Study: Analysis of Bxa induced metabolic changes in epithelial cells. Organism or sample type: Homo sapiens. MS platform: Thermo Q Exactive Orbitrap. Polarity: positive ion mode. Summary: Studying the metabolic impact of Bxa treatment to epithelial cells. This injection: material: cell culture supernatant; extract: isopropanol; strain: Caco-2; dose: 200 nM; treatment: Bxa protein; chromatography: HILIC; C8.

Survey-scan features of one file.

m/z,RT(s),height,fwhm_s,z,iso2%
170.081,654,1.1e5,2,-,-
163.133,656,1.5e5,6,-,-
74.096,657,1.0e5,18,1,-
246.181,659,7.6e4,4,1,-
203.081,659,1.2e5,3,-,-
162.076,662,5.5e4,8,-,-
170.081,662,1.1e5,95,-,-
203.081,665,1.2e5,3,-,-
203.081,667,1.2e5,2,-,-
128.071,667,4.9e4,85,-,-
162.076,668,5.5e4,2,-,-
86.096,669,4.8e4,14,-,-
203.081,670,1.2e5,2,-,-
129.102,670,5.4e4,2,-,-
163.133,670,1.7e5,12,-,-
203.081,671,1.2e5,2,-,-
242.642,671,1.8e4,6,-,-
132.102,671,1.2e5,41,-,-
129.102,671,8.1e4,4,-,-
74.096,672,9.5e4,6,-,-
203.081,675,1.1e5,3,-,-
162.076,676,5.9e4,10,1,-
163.133,677,1.6e5,8,-,-
158.027,679,1.5e5,32,-,-
203.081,680,1.3e5,1,-,-
74.096,680,1.0e5,4,-,-
144.982,681,7.2e4,92,-,-
163.133,683,1.6e5,10,-,-
203.081,683,1.2e5,3,-,-
162.076,683,6.1e4,7,-,-
189.160,683,1.5e5,1,-,-
74.096,684,9.2e4,2,-,-
128.071,684,4.5e4,29,-,-
203.081,685,1.2e5,2,-,-
74.096,686,9.1e4,3,-,-
86.096,686,4.7e4,16,-,-
203.081,687,1.2e5,2,-,-
158.027,687,1.5e5,7,-,-
130.086,687,4.6e4,19,1,-
190.163,688,1.1e5,6,1,-
184.073,688,3.2e4,31,-,-
86.096,691,4.9e4,18,-,-
203.081,694,1.3e5,8,-,-
74.096,695,9.1e4,8,-,-
74.096,697,8.8e4,3,-,-
179.128,698,3.5e4,5,-,-
163.133,698,1.7e5,10,-,-
357.250,698,2.9e4,6,-,-
203.081,701,1.3e5,4,-,-
74.096,701,9.7e4,4,-,-
203.081,702,1.2e5,2,-,-
180.087,702,2.7e4,366,-,-
152.118,706,2.3e4,363,-,-
163.133,708,1.7e5,14,-,-
74.096,708,9.0e4,5,-,-
175.119,708,2.5e4,39,-,-
203.081,708,1.2e5,4,-,-
132.102,709,1.2e5,23,-,-
86.096,711,5.0e4,31,-,-
162.076,712,6.3e4,35,-,-
74.096,714,8.9e4,6,-,-
158.027,715,1.7e5,14,-,-
203.081,716,1.2e5,3,-,-
144.982,716,7.9e4,43,-,-
128.071,716,5.1e4,28,-,-
203.081,717,1.4e5,3,-,-
84.960,720,5.8e4,45,-,-
214.084,722,1.8e4,6,-,-
158.027,723,1.6e5,10,-,-
146.081,724,5.9e4,63,-,-
203.081,726,1.3e5,8,-,-
74.096,729,9.2e4,3,-,-
144.982,730,7.4e4,6,-,-
158.027,732,1.6e5,3,-,-
146.980,733,4.0e4,291,-,-
203.081,735,1.2e5,3,-,-
146.081,737,5.8e4,9,-,-
214.084,738,1.7e4,4,-,-
125.986,739,1.9e5,2,-,-
163.133,740,1.8e5,33,-,-
203.081,740,1.3e5,5,-,-
132.102,741,1.1e5,24,-,-
74.096,742,9.0e4,6,-,-
162.076,743,6.2e4,4,-,-
158.027,745,1.7e5,14,-,-
125.986,746,2.0e5,3,-,-
74.096,746,9.0e4,6,-,-
203.081,747,1.4e5,8,-,-
163.133,748,1.8e5,4,-,-
203.081,749,1.3e5,5,-,-
163.133,751,1.8e5,6,-,-
353.936,751,1.9e4,257,-,-
74.096,752,8.7e4,3,-,-
158.027,752,1.7e5,4,-,-
170.081,753,6.9e4,99,-,-
144.982,753,7.6e4,28,-,-
74.096,754,9.3e4,9,-,-
128.071,754,4.9e4,21,-,-
203.081,754,1.3e5,1,-,-
217.107,756,1.8e4,11,-,-
